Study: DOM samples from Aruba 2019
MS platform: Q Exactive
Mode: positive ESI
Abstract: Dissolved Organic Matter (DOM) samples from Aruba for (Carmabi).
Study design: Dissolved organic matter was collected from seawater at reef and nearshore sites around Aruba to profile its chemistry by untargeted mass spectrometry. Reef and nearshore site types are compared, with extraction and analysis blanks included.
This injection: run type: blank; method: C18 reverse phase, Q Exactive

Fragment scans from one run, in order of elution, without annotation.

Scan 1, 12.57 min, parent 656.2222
#Product m/z  int
299.0617  10000
167.0554  2354
344.9764  1783
149.0448  1771
91.0579  1509
281.0506  1322
415.0367  1188
359.0267  793
239.0944  650
283.0306  640
503.1063  588
225.0429  495
299.0908  388
221.0844  300
223.0634  234
243.0865  194
245.0670  112
227.0224  110
225.0757  106
341.0161  102

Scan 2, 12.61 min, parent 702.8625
#Product m/z  int
226.9513  10000
158.9641  5767
90.9771  4314
362.9259  1597
430.9132  452
294.9397  392
488.4302  179
345.9503  150
185.2253  143

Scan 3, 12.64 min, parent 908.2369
#Product m/z  int
355.0695  10000
299.0614  7158
91.0578  6724
285.0095  5913
359.0282  5679
429.0883  2391
225.0428  2312
223.0638  1946
371.1017  1724
167.0553  1504
268.9778  1444
149.0445  1188
281.0509  1038
373.0812  920
342.9976  875
303.0193  850
283.0319  620
227.0219  534
341.0174  504
297.0823  478
226.9509  409
239.0939  369
90.9773  309
284.9774  300
344.9785  294
808.1206  293
266.9996  268
689.6665  260

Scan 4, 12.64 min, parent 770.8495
#Product m/z  int
226.9514  10000
158.9640  5171
90.9771  3914
362.9259  1936
430.9146  688
294.9392  472
557.9803  244
408.2905  200

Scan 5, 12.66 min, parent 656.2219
#Product m/z  int
299.0617  10000
167.0554  2102
344.9763  1782
281.0508  1575
149.0448  1506
415.0365  1317
91.0579  1232
359.0272  872
239.0949  717
503.1075  685
283.0303  591
225.0431  390
221.0845  316
243.0865  263
223.0632  216
225.0760  124
341.0183  117

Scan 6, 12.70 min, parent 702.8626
#Product m/z  int
226.9513  10000
158.9641  5415
90.9771  4763
362.9258  1736
294.9383  637
430.9134  405
315.3743  184
414.9756  148
386.6757  141
214.0334  139
116.8910  118

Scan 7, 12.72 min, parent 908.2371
#Product m/z  int
355.0697  10000
91.0578  7749
359.0284  7720
299.0612  6309
285.0092  5444
225.0425  2917
371.1012  2649
429.0878  2480
268.9785  2067
167.0556  1855
223.0635  1693
373.0801  1665
149.0453  1176
281.0507  1088
342.9970  803
445.1197  797
303.0186  767
297.0827  677
341.0165  609
324.9854  506
283.0300  503
266.9982  423
226.9532  404
227.0229  374
245.0120  313
530.9442  299
198.8290  291
181.0739  257

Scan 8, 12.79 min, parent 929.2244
#Product m/z  int
929.2242  10000
91.0579  9512
357.0681  4714
358.0673  3218
356.0701  3113
285.0101  2625
361.0258  2625
287.0087  2458
355.0703  2302
299.0620  2113
301.0609  1920
362.0252  1918
360.0283  1548
300.0628  1544
286.0098  1504
225.0430  1501
302.0607  1403
167.0553  1382
93.0546  1323
363.0221  1223
359.0255  1157
223.0634  1112
288.0078  1101
304.0215  864
359.0673  855
565.0545  768
149.0444  733
319.7758  702

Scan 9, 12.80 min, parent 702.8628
#Product m/z  int
226.9515  10000
158.9641  5010
90.9771  4673
362.9267  1794
294.9389  555
430.9140  383
342.3917  189
692.0301  179
479.3141  168
203.8848  151

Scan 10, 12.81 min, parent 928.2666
#Product m/z  int
91.0578  10000
357.0677  5557
361.0262  4558
355.0704  4038
299.0608  3445
356.0703  3176
285.0088  3108
301.0588  2937
287.0071  2849
359.0281  2369
167.0556  2336
360.0283  2114
358.0686  1913
300.0618  1827
225.0430  1699
286.0092  1694
362.0267  1589
431.0879  1543
359.0674  1526
223.0633  1418
373.0997  1245
149.0442  1217
93.0548  1171
430.0895  1075
302.0589  1021
375.0818  872
432.0873  872
92.0575  828

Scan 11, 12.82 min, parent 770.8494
#Product m/z  int
226.9514  10000
158.9641  4883
90.9771  4290
362.9258  1707
430.9125  690
294.9391  477
91.9538  276
551.3253  213
328.7032  207
551.1612  207
129.8870  181
111.0350  161

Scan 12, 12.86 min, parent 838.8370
#Product m/z  int
226.9513  10000
158.9639  4614
90.9771  3335
430.9156  1469
362.9258  1194
294.9387  417
606.7328  283
451.3484  253
228.0185  243
320.7039  224

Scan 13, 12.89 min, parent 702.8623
#Product m/z  int
226.9513  10000
158.9641  5381
90.9771  4797
362.9257  1740
294.9380  581
430.9138  445
315.2722  163
193.9157  157
341.1133  139
308.7539  137
81.0705  120
76.0926  112

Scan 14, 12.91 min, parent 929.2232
#Product m/z  int
929.2257  10000
91.0578  9580
361.0268  4417
357.0680  4346
358.0677  3684
301.0595  3225
287.0075  2905
356.0706  2798
285.0088  2598
167.0555  2490
362.0269  2246
300.0628  2208
299.0622  2134
355.0695  2134
93.0546  1633
288.0081  1453
286.0101  1423
360.0279  1313
359.0662  1202
359.0261  1179
302.0592  1158
226.0441  1155
149.0453  1032
227.0404  1003
363.0238  968
433.0833  959
431.0876  954
92.0571  952

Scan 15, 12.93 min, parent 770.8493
#Product m/z  int
226.9514  10000
158.9641  4900
90.9771  3704
362.9257  2140
430.9136  1048
294.9398  534
239.0029  253
562.9050  227
103.9874  223
96.9055  185
85.0437  183

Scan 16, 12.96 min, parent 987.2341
#Product m/z  int
91.0579  10000
167.0557  5010
299.0619  3789
149.0449  3691
355.0705  3000
301.0585  2166
300.0620  2112
360.0291  2004
285.0085  1857
356.0703  1597
357.0689  1594
418.9970  1537
225.0431  1388
239.0960  1388
476.9969  1372
359.0291  1360
420.9937  1349
419.9955  1262
168.0572  1191
286.0110  1099
346.9743  1082
344.9762  1047
150.0451  977
417.0331  971
268.9791  970
345.9777  920
223.0639  889
415.0339  870

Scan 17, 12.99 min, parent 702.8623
#Product m/z  int
226.9514  10000
158.9641  5498
90.9771  4360
362.9262  1748
294.9393  522
430.9129  374

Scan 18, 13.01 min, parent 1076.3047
#Product m/z  int
91.0578  10000
357.0674  8711
355.0697  7324
299.0611  6025
361.0264  5479
356.0707  5444
285.0088  5000
359.0286  4336
360.0289  4316
301.0597  4087
300.0613  3821
358.0688  2771
287.0080  2666
167.0554  2561
225.0428  2183
149.0448  2140
431.0888  2124
286.0100  2007
223.0640  1940
268.9782  1675
430.0897  1665
429.0866  1482
371.1009  1476
373.0970  1444
239.0951  1418
362.0277  1360
372.1021  1259
93.0548  1135

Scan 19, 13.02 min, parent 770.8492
#Product m/z  int
226.9514  10000
158.9640  5400
90.9771  4163
362.9265  1676
430.9130  942
294.9386  446
315.3851  235
613.2352  172
101.9982  148
109.8999  139

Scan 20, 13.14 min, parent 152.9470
#Product m/z  int
111.9687  10000
89.0025  8022
117.9598  4648
98.0076  4241
129.9791  3298
100.0146  2678
88.9529  2559
130.0168  2224
135.9701  2000
112.0183  1796
88.0048  1367
102.0224  1287
102.9488  1251
101.0115  1209
140.9756  1158
115.9644  1131
97.0102  1069
147.9672  1048
84.9603  964
113.9640  891
127.9900  875
79.9974  824
118.9846  817
109.0195  739
107.0013  688
125.9644  580
129.9565  563
83.9518  560
